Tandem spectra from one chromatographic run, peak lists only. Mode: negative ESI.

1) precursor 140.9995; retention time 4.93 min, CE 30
73.1625=977
76.4608=836
89.3848=999
103.7556=970
109.6281=852

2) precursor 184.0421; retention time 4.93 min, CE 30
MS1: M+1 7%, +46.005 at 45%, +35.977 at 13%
76.9685=51
94.9788=24
166.0316=101
182.0262=17
184.0421=999

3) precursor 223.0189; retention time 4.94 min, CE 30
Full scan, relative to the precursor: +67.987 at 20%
100.0345=40
141.0153=999
196.9631=187
196.9858=88

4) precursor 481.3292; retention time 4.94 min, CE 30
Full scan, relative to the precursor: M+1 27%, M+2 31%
95.6817=189
101.6413=185
111.3049=193
117.2453=171
124.1139=176
391.2317=999

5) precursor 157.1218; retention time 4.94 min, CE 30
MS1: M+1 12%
75.0070=42
93.0522=31
96.9744=40
97.0944=27
98.9375=138
113.0957=37
113.9247=532
157.1218=999

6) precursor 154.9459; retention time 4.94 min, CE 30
72.9915=37
154.9458=999

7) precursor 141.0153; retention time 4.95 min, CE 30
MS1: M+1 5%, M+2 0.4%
80.8404=999
85.1925=846
91.0909=929
102.1668=869

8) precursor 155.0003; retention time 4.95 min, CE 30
72.9914=999
146.0267=232

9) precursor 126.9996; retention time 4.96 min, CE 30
111.5775=999

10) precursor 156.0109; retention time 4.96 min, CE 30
78.9718=24
79.9794=12
92.0489=480
144.1819=10
156.0110=999

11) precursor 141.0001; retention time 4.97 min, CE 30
76.7271=908
104.8926=999

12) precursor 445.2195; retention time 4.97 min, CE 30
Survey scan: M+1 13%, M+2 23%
71.9096=96
191.0557=161
290.7546=101
313.2567=504
331.2669=999
354.3380=105
427.3420=106

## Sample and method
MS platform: Thermo Q Exactive Plus Orbitrap
Sample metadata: method: CSH, negative mode; run type: pooled QC; material: Jejunum
Study: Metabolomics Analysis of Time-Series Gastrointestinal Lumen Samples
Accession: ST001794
